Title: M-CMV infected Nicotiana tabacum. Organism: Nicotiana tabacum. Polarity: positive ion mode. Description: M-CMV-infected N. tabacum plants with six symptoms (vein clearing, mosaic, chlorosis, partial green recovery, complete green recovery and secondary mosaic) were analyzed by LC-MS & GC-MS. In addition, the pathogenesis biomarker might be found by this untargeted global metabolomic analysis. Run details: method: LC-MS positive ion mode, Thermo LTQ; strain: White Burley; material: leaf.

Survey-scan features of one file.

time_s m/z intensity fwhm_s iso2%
39 651.2 1.1e4 1 -
39 173.0 5.9e4 1 -
39 263.2 5.2e4 1 -
39 222.2 5.1e4 1 -
39 144.1 5.0e4 1 -
39 210.1 4.9e4 1 -
39 223.1 4.6e4 1 -
39 114.8 4.6e4 1 -
39 156.1 3.0e4 1 -
39 885.6 2.8e4 1 -
39 799.6 2.8e4 2 -
39 720.1 2.7e4 2 -
39 817.1 2.7e4 2 -
39 221.2 2.0e4 2 -
39 790.6 2.0e4 1 -
39 902.6 2.0e4 2 -
39 927.3 1.8e4 2 -
39 707.8 1.8e4 3 -
39 677.7 1.8e4 2 -
39 998.6 1.7e4 4 -
39 742.2 1.7e4 8 -
39 959.6 1.7e4 2 -
39 973.3 1.7e4 2 -
39 835.5 1.7e4 2 -
39 912.3 1.7e4 3 -
39 977.8 1.7e4 2 -
39 891.7 1.6e4 3 -
39 900.4 1.6e4 2 -
39 683.9 1.5e4 3 -
39 224.2 1.5e4 2 -
39 472.0 1.4e4 2 -
39 380.3 1.4e4 2 -
39 725.8 1.4e4 1 -
39 766.7 1.3e4 3 -
39 565.1 1.3e4 1 -
39 889.9 1.3e4 2 -
39 419.1 1.3e4 2 -
39 981.6 1.3e4 3 -
39 368.9 1.3e4 2 -
39 646.9 1.2e4 2 -
39 301.2 1.2e4 3 -
39 693.1 1.2e4 1 -
39 832.3 1.2e4 3 -
39 428.8 1.5e4 3 -
39 371.0 1.4e4 2 -
39 987.5 1.4e4 4 -
39 874.4 1.2e4 3 -
40 278.3 4.2e4 1 -
40 130.1 2.9e4 5 -
40 318.9 1.2e4 3 -
40 320.1 5.9e4 2 -
40 333.7 5.5e4 2 -
40 391.3 3.2e4 4 -
40 89.0 2.4e4 6 -
40 448.0 2.2e4 1 -
40 333.1 1.7e4 4 -
40 338.2 5.2e4 3 -
40 306.3 3.7e4 2 -
40 314.0 1.2e4 3 -
41 355.3 2.8e4 3 -
41 283.7 2.7e4 3 -
41 285.0 2.4e4 3 -
41 251.0 1.9e4 2 -
41 381.6 1.8e4 3 -
41 250.2 1.4e4 2 -
41 490.1 1.3e4 2 -
41 289.2 1.2e4 3 -
41 152.1 5.1e4 3 -
41 220.0 5.0e4 4 -
41 368.0 3.0e4 4 -
41 86.1 2.0e4 2 -
41 300.0 1.7e4 3 -
41 354.3 1.2e4 3 -
42 332.1 6.5e4 3 -
42 349.3 4.0e4 3 -
42 141.1 2.2e4 2 -
42 246.2 1.9e4 2 -
42 296.1 1.6e4 2 -
42 392.2 1.3e4 4 -
42 166.1 4.0e4 2 -
42 177.1 3.7e4 3 -
42 331.3 2.1e4 3 -
42 114.1 2.0e4 4 -
42 221.1 1.8e4 4 -
42 342.4 1.8e4 4 -
42 97.0 1.7e4 6 -
42 214.1 1.4e4 4 -
42 258.2 1.3e4 6 -
42 248.2 1.2e4 6 -
43 180.1 6.3e4 4 -
43 261.0 3.8e4 3 -
43 153.2 3.8e4 2 -
43 192.2 3.2e4 3 -
43 127.1 3.1e4 5 -
43 222.2 3.1e4 5 -
43 249.1 2.2e4 6 -
43 159.1 1.8e4 6 -
43 140.1 1.5e4 5 -
43 108.1 1.3e4 8 -
43 342.2 1.2e4 2 -
